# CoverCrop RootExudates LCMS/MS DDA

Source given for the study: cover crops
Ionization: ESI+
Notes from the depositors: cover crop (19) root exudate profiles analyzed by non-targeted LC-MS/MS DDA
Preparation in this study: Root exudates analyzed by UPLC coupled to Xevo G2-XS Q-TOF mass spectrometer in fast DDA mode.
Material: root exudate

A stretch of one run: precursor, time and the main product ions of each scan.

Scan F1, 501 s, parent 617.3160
#m/z	intensité %
89.065	100
450.169	80
600.162	70
365.204	51
507.738	48
543.283	46
577.039	46
601.280	45
328.904	42
413.137	42
267.031	41
277.858	41
326.084	41
389.266	38

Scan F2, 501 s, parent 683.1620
#m/z	intensité %
606.835	100
484.165	78
453.228	71
578.347	71
246.130	64
330.026	62
338.204	62
677.159	62
559.028	56
576.266	56
599.678	56
265.099	53
600.955	53
603.354	53

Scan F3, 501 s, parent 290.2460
#m/z	intensité %
134.098	100
135.108	55
232.122	31
148.116	25
249.177	24
226.163	23
130.067	22
176.059	19
167.038	19
206.994	19
237.162	18
273.126	18
223.108	16
245.105	16

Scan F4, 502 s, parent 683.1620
#m/z	intensité %
463.245	100
466.178	92
504.778	60
644.329	57
530.188	56
641.857	53
640.278	46
411.102	44
202.936	43
294.238	43
661.090	43
377.271	42
655.845	42
456.235	40

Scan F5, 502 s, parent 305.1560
#m/z	intensité %
113.036	100
223.107	90
141.029	76
195.111	11
196.095	9
180.101	8
224.115	8
178.086	8
114.017	5
142.030	5
83.083	5
180.110	3
305.152	3
114.039	3

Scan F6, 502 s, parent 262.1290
#m/z	intensité %
247.056	100
232.115	82
106.067	73
234.131	59
244.174	56
246.137	53
246.128	49
247.138	47
191.068	46
245.145	45
136.937	39
105.068	38
140.028	38
233.016	38

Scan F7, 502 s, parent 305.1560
#m/z	intensité %
223.107	100
113.035	97
141.030	94
195.113	16
196.098	9
224.125	8
180.103	7
178.091	5
224.112	5
114.019	5
142.032	3
83.085	3
114.037	3
178.081	2

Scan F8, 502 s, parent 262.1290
#m/z	intensité %
203.140	100
232.112	98
247.138	95
163.140	88
244.121	74
243.126	69
176.147	67
176.154	61
218.099	57
175.062	56
186.123	54
145.109	51
262.126	51
141.069	48

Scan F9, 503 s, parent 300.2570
#m/z	intensité %
104.073	100
134.072	32
283.281	22
109.105	16
239.148	16
58.064	12
240.180	12
128.071	11
160.119	11
159.117	10
144.085	10
187.084	10
218.111	10
190.158	8

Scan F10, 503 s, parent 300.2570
#m/z	intensité %
104.075	100
223.150	26
131.087	16
214.154	16
285.250	15
244.203	14
257.209	14
169.101	14
174.060	14
174.131	14
228.180	12
258.114	11
143.089	10
224.157	10

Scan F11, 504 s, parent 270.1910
#m/z	intensité %
199.136	100
198.128	44
185.120	32
200.141	31
252.177	26
212.146	18
213.147	14
254.115	14
252.164	14
149.108	13
141.073	11
97.068	10
186.127	10
214.163	9

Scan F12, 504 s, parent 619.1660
#m/z	intensité %
207.066	100
149.023	98
189.055	32
355.075	30
561.141	30
149.030	23
339.102	12
413.129	11
561.157	10
248.105	9
453.153	9
339.090	9
150.024	9
208.071	7

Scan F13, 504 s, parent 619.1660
#m/z	intensité %
149.023	100
207.065	90
561.145	20
189.056	17
247.105	15
339.083	12
355.078	10
208.067	9
395.109	8
247.096	7
171.045	7
562.135	5
297.045	5
190.056	5

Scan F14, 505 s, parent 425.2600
#m/z	intensité %
215.089	100
217.106	20
344.160	8
216.092	6
297.085	4
127.031	4
342.159	4
165.135	4
326.250	4
343.129	3
365.237	3
338.178	3
127.040	3
153.033	3

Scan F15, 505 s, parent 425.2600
#m/z	intensité %
215.091	100
343.132	11
139.920	6
344.131	5
216.093	5
385.150	4
105.071	4
319.230	4
351.267	4
291.157	4
407.233	4
263.141	3
327.054	3
211.112	3

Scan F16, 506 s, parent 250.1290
#m/z	intensité %
221.119	100
235.139	83
222.125	28
222.134	22
236.140	20
220.112	19
234.129	17
182.112	6
151.008	6
135.082	6
248.146	6
126.100	5
123.045	5
221.095	4

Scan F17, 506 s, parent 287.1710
#m/z	intensité %
213.125	100
171.085	61
213.139	55
227.144	45
214.134	37
185.094	35
146.083	31
228.147	29
171.075	28
230.202	27
171.090	24
246.190	22
287.168	20
226.117	19

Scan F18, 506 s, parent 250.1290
#m/z	intensité %
221.121	100
235.136	89
222.124	25
220.118	11
220.109	9
222.141	7
236.141	7
234.126	6
100.938	6
179.090	5
179.157	4
220.126	4
208.107	4
81.076	4

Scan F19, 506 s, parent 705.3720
#m/z	intensité %
705.381	100
601.123	7
395.062	6
591.229	5
233.141	5
498.137	4
659.166	3
602.119	3
687.390	3
410.151	3
458.277	3
687.104	3
565.259	3
691.717	3

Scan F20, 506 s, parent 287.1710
#m/z	intensité %
213.126	100
171.078	100
135.122	29
161.100	26
134.110	22
163.066	21
145.070	21
226.228	20
205.135	19
191.095	19
212.153	18
272.141	17
161.117	16
147.084	15

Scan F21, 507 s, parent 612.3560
#m/z	intensité %
133.088	100
121.070	41
121.062	38
177.119	25
269.148	24
512.036	23
595.340	23
491.293	20
149.108	16
356.235	16
105.073	16
507.325	15
491.174	15
399.027	14

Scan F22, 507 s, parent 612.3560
#m/z	intensité %
133.089	100
121.063	80
89.063	51
177.115	44
269.161	31
612.358	31
105.068	23
368.697	22
89.058	20
193.123	17
133.080	17
595.346	16
147.081	14
105.074	13

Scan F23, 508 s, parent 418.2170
#m/z	intensité %
203.107	100
277.146	81
263.128	75
249.148	44
235.134	42
281.177	33
264.133	16
175.118	13
175.109	12
147.119	12
231.110	10
369.195	9
231.099	9
278.145	9

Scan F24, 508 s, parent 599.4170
#m/z	intensité %
117.094	100
175.133	43
157.131	16
115.076	15
59.049	12
525.810	10
433.150	10
375.123	9
471.737	9
59.053	9
312.080	9
208.175	8
364.310	8
180.072	8

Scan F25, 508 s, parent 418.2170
#m/z	intensité %
203.109	100
277.144	60
263.129	48
235.131	16
281.175	15
249.160	12
175.109	10
231.105	9
249.142	8
231.141	7
231.096	6
235.143	6
204.108	6
278.142	4

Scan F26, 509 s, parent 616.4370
#m/z	intensité %
117.090	100
175.134	58
233.178	26
59.051	21
115.074	20
535.304	17
349.252	15
434.791	9
118.098	9
233.166	9
132.968	8
250.182	8
514.929	8
371.168	8

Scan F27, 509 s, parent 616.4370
#m/z	intensité %
117.093	100
175.135	52
233.180	24
233.172	11
599.451	10
351.175	9
59.049	9
101.102	9
176.136	8
535.322	7
214.240	7
328.119	6
334.202	6
329.105	6

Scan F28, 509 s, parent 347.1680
#m/z	intensité %
247.108	100
329.186	56
165.030	10
330.189	8
248.115	4
329.161	2
95.073	2
220.083	2
191.081	1
100.081	1
173.129	1
204.902	1

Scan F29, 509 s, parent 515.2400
#m/z	intensité %
498.388	100
433.187	62
417.133	42
313.143	40
164.130	37
284.099	37
497.284	37
85.037	33
327.138	32
433.207	32
322.014	31
326.154	31
224.125	30
416.094	30

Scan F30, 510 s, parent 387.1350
#m/z	intensité %
369.219	100
369.232	41
136.924	39
370.222	11
163.151	10
281.176	9
155.040	8
305.108	8
254.258	7
305.897	7
203.110	7
121.099	6
214.104	6
272.845	6

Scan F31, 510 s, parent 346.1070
#m/z	intensité %
247.108	100
329.185	44
165.029	12
329.204	10
135.080	5
137.143	3
109.110	3
133.099	3
177.091	2
222.204	2
107.057	2
201.166	2
263.895	2
228.157	2

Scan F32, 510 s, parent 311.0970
#m/z	intensité %
142.942	100
281.209	40
135.118	34
217.107	31
266.092	31
256.122	27
121.100	25
205.108	23
126.071	22
237.054	21
227.151	20
137.066	20
148.108	19
227.165	19

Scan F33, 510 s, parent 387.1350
#m/z	intensité %
369.216	100
136.929	41
305.108	23
136.922	19
349.197	10
305.900	10
306.136	9
369.242	9
250.120	8
370.227	8
162.091	8
332.177	8
249.162	7
369.124	7

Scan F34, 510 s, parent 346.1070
#m/z	intensité %
247.107	100
329.186	43
165.030	8
196.092	5
196.101	5
299.266	5
165.042	5
244.097	4
300.126	4
152.104	4
229.116	3
159.125	3
229.788	3
164.153	3

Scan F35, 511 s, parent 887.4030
#m/z	intensité %
887.402	100
599.261	32
311.122	5
600.284	4
600.262	4
311.138	3
767.283	1
633.140	1
839.397	1
496.095	1
697.032	1
696.704	1
829.699	1
327.306	1

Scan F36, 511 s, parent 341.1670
#m/z	intensité %
203.104	100
175.113	73
203.114	42
147.118	24
204.111	18
185.097	10
235.136	9
157.102	7
176.120	7
231.106	6
159.010	6
131.086	6
231.095	5
147.084	5

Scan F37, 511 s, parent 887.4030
#m/z	intensité %
887.402	100
599.267	46
600.270	9
311.128	9
876.461	2
740.706	1
601.262	1
601.296	1
879.376	1
419.001	1
719.193	1
638.224	1
699.665	1
818.185	1

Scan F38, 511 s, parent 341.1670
#m/z	intensité %
203.107	100
175.113	53
147.119	16
204.111	8
119.083	6
176.113	6
157.100	5
235.135	4
231.101	4
161.095	4
176.122	3
217.123	3
185.098	3
175.086	3

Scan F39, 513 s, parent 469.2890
#m/z	intensité %
305.108	100
259.114	58
305.120	31
259.127	16
429.197	11
236.209	7
305.136	7
260.115	7
306.110	7
136.919	7
375.267	6
215.101	5
435.261	5
171.068	5

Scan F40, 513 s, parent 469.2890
#m/z	intensité %
259.117	100
305.112	81
136.921	12
215.089	11
260.114	7
306.109	7
312.738	6
306.129	5
173.082	5
451.293	5
406.187	5
229.083	5
218.931	4
423.266	4

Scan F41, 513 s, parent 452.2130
#m/z	intensité %
283.144	100
369.192	76
96.087	69
155.015	52
135.089	49
381.254	49
343.027	39
201.162	34
367.222	34
407.188	34
105.070	33
177.118	33
391.312	33
370.977	32

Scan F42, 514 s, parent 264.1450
#m/z	intensité %
249.153	100
235.131	62
222.126	62
221.114	56
221.132	38
207.035	32
236.135	22
81.078	18
203.161	18
250.158	16
149.032	16
143.049	15
234.143	15
163.067	14

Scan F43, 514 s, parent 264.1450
#m/z	intensité %
221.122	100
249.153	53
222.132	37
119.096	25
170.044	17
208.112	16
249.145	16
135.090	14
206.113	13
250.163	13
235.136	13
195.109	12
98.040	11
105.036	10

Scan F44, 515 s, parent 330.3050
#m/z	intensité %
312.329	100
211.187	38
88.075	35
330.307	35
106.086	34
313.328	17
102.090	9
286.311	7
273.260	6
102.083	5
70.069	5

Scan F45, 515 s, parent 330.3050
#m/z	intensité %
312.326	100
88.075	31
106.084	30
286.310	18
102.092	18
70.073	13
106.090	12
313.335	12
211.184	11
252.203	9
70.065	6
88.082	5
313.327	4

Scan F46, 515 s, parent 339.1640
#m/z	intensité %
256.092	100
279.204	88
298.123	80
258.141	79
300.062	65
203.102	54
109.099	51
279.183	51
180.846	49
284.237	49
322.311	48
203.069	40
195.110	39
270.236	39

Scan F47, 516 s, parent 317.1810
#m/z	intensité %
271.207	100
145.100	51
159.118	25
243.219	20
272.211	18
243.207	16
229.197	13
173.134	12
253.198	9
146.103	9
227.179	8
109.103	8
147.119	7
218.115	7

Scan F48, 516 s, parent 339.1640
#m/z	intensité %
306.674	100
245.135	73
275.018	66
170.006	59
251.159	59
310.266	58
232.224	56
123.044	55
299.223	52
131.096	49
221.019	49
165.088	42
321.234	42
137.067	41

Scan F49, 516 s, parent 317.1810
#m/z	intensité %
271.205	100
145.103	62
159.120	29
243.210	19
253.195	18
272.207	14
271.221	14
218.118	12
227.183	9
159.112	8
146.106	8
197.132	7
184.127	7
244.216	7

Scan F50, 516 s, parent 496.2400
#m/z	intensité %
223.091	100
331.170	64
327.167	59
411.210	52
357.691	48
377.134	48
330.219	36
414.206	36

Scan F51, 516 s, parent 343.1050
#m/z	intensité %
159.042	100
105.035	59
241.122	37
191.146	29
173.062	22
195.131	21
107.087	15
152.149	12
164.153	12
270.253	11
135.121	11
196.127	11
131.049	11
223.114	10

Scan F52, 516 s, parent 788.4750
#m/z	intensité %
788.475	100
771.457	55
133.085	43
177.113	40
771.497	14
269.145	12
221.137	11
235.135	10
89.060	9
105.069	9
772.473	8
89.056	8
113.101	8
677.387	8

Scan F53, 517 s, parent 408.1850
#m/z	intensité %
168.116	100
128.150	69
158.035	62
391.240	58
308.112	49
105.034	48
119.088	45
326.256	45
185.104	44
283.072	42
121.093	40
152.970	40
310.224	38
290.925	37

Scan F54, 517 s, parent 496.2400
#m/z	intensité %
455.234	100
201.098	95
269.128	67
287.134	67
375.193	65
332.188	60
227.053	57
397.222	57
272.158	55
351.072	53
468.289	53
456.296	50
277.025	48
398.357	48

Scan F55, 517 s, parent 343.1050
#m/z	intensité %
159.042	100
105.035	56
241.131	27
219.144	24
223.175	17
225.124	17
191.145	17
251.176	16
195.116	15
223.119	14
106.049	13
223.106	13
145.100	13
207.114	13

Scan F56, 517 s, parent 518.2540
#m/z	intensité %
436.174	100
500.313	89
119.092	82
309.171	77
477.269	77
449.165	75
353.155	72

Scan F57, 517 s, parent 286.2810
#m/z	intensité %
258.126	100
149.139	86
81.074	65
188.035	65
215.158	61
269.303	48
269.313	44
125.040	38
213.178	38
257.124	36
122.074	33
198.146	31
158.104	30
107.080	29

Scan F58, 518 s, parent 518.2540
#m/z	intensité %
396.128	100
491.324	84
356.154	78
495.814	66
295.221	59
455.232	51
402.103	47

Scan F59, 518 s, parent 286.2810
#m/z	intensité %
268.298	100
229.139	67
187.114	53
240.029	44
202.145	40
161.066	38
148.110	35
218.095	35
186.131	34
173.102	33
159.106	30
172.110	29
244.123	29
159.120	27

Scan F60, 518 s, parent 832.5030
#m/z	intensité %
832.514	100
815.474	33
133.082	14
634.271	13
133.088	12
177.113	11
816.505	10
564.268	10
816.466	8
490.276	8
399.274	6
269.155	6
89.062	6
131.079	6

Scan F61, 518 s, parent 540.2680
#m/z	intensité %
523.389	100
242.285	92
242.296	70
262.167	66
379.127	66
97.030	63
500.270	61

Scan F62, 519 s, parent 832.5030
#m/z	intensité %
832.505	100
133.086	28
89.064	27
87.044	18
815.492	18
675.956	14
670.417	13
577.349	13
165.089	12
443.298	12
401.224	12
131.090	10
269.150	10
816.472	9

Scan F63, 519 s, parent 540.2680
#m/z	intensité %
259.157	100
395.179	91

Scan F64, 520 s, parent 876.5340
#m/z	intensité %
876.522	100
859.518	24
860.528	17
177.112	15
133.087	14
859.491	8
131.069	8
735.865	8
89.058	8
860.495	8
496.168	7
781.284	7
225.129	7
848.774	6

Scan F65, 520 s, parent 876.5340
#m/z	intensité %
876.529	100
859.514	63
133.088	34
131.084	32
860.523	23
801.181	22
859.482	16
177.117	16
309.191	14
131.072	14
445.264	13
105.066	12
485.309	11
617.076	11

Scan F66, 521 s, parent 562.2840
#m/z	intensité %
475.272	100

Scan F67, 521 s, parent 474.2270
#m/z	intensité %
393.114	100
352.097	69
351.083	64
353.090	63
392.060	52
394.101	51
430.210	44
456.211	44
194.174	38
456.128	34
251.959	31
404.470	30
283.049	30
340.250	30

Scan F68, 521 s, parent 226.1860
#m/z	intensité %
144.143	100
144.135	71
102.092	19
88.076	17
91.055	8
145.140	8
74.059	7
83.090	6
98.963	6
83.086	6
98.956	5
88.084	4
57.069	4
101.951	3

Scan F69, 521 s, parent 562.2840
#m/z	intensité %
554.819	100
521.286	71
232.027	69
435.187	57
521.009	57
523.243	55
317.233	53
148.090	52

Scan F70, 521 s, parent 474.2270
#m/z	intensité %
149.104	100
394.110	85
422.722	82
353.098	76
400.294	71
232.095	69
393.089	54
433.197	45
415.094	43
422.222	40
95.092	38
93.075	38
257.140	36
388.183	36

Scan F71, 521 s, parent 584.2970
#m/z	intensité %
584.317	100

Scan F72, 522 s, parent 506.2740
#m/z	intensité %
365.196	100
305.178	66
333.172	35
337.203	26
277.186	16
366.202	14
306.178	12
273.149	11
334.175	10
347.193	10
369.227	9
245.155	8
277.177	7
337.116	6

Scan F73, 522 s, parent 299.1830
#m/z	intensité %
100.076	100
100.084	53
100.070	19
253.200	17
107.084	15
159.113	15
209.144	15
155.084	13
275.767	12
109.103	11
253.168	11
176.144	10
281.054	10
197.138	10

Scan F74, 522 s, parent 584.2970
#m/z	intensité %
133.086	100

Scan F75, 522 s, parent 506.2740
#m/z	intensité %
365.196	100
305.176	75
333.172	28
337.202	28
366.198	25
306.177	13
347.184	13
273.149	10
277.186	10
369.229	9
397.220	9
397.238	6
334.172	5
277.176	5

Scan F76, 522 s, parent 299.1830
#m/z	intensité %
100.075	100
100.081	38
158.204	13
267.034	13
253.193	12
133.100	12
158.193	11
101.054	9
282.295	9
282.116	9
101.062	8
160.200	8
146.092	7
281.020	7

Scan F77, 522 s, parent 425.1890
#m/z	intensité %
210.087	100
343.130	93
110.035	52
138.067	48
123.042	38
211.095	34
344.143	25
359.004	19
179.064	18
344.130	18
123.030	16
279.060	14
245.071	13
239.122	13

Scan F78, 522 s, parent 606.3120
#m/z	intensité %
565.047	100
557.321	95
185.176	84
457.108	81

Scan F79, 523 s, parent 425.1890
#m/z	intensité %
343.136	100
210.086	42
344.137	34
110.033	31
138.066	24
325.172	15
344.156	15
211.096	13
309.141	13
123.040	12
248.205	9
425.184	8
385.232	8
239.132	8

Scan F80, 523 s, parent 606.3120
#m/z	intensité %
72.087	100

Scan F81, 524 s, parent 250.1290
#m/z	intensité %
235.139	100
235.129	29
221.117	27
222.129	22
223.133	11
234.129	11
93.066	9
220.117	6
206.100	5
81.069	5
207.103	5
135.098	4
187.118	4
97.072	4

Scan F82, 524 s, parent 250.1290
#m/z	intensité %
235.139	100
221.122	50
222.125	40
236.141	19
234.129	18
222.133	17
220.111	16
235.068	9
221.110	9
121.956	9
112.078	8
211.051	8
207.102	7
248.196	6

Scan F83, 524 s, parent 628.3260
#m/z	intensité %
619.304	100
225.121	46
520.006	39
405.701	36
337.216	33
611.384	33
308.094	32
541.869	32

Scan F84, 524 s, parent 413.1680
#m/z	intensité %
363.103	100
233.059	96
195.090	88
257.200	76
230.132	70
373.236	68
301.114	64
137.095	60
355.233	58
263.101	56
277.129	56
376.056	56
116.069	54
141.977	54

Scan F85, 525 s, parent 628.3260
#m/z	intensité %
621.344	100
89.066	89
250.082	86
435.489	86
370.167	81
405.245	81
612.221	81
600.118	76
190.162	70
415.139	70
500.262	70
592.208	70
359.241	68
482.264	68

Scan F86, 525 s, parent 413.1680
#m/z	intensité %
373.257	100
185.981	96
331.097	94
105.076	92
303.186	90
139.077	81
205.085	77
230.054	77
133.105	71
297.043	69
307.239	65
297.163	58
384.215	58
309.098	56

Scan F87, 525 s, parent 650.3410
#m/z	intensité %
525.275	100
257.011	69
586.366	58
398.892	49
588.921	49
634.277	49
485.322	48
419.066	45
279.036	41
523.686	41
526.961	41
619.340	41
133.086	40
466.173	40

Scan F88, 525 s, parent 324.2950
#m/z	intensité %
242.250	100
243.249	12
224.237	8
95.084	6
243.270	6
192.069	3
123.116	3
81.072	3
284.102	3
109.097	2
83.085	2
307.138	2
296.196	2
111.123	2

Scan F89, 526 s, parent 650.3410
#m/z	intensité %
360.677	100
640.796	65
401.185	64
133.090	63
514.201	54
632.358	48
544.725	44
563.321	44
607.593	44
610.371	44
641.872	41
631.022	39
289.203	38
445.118	37

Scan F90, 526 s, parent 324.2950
#m/z	intensité %
242.249	100
243.249	14
224.241	7
284.197	7
135.089	6
81.071	6
95.088	5
138.148	5
109.099	4
161.135	4
95.094	4
285.095	3
123.118	3
127.067	3

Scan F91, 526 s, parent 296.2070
#m/z	intensité %
121.104	100
210.138	99
225.156	66
128.049	56
163.117	56
224.160	55
123.044	52
267.198	49
278.201	48
279.100	45
240.186	44
239.169	43
144.092	38
171.090	38
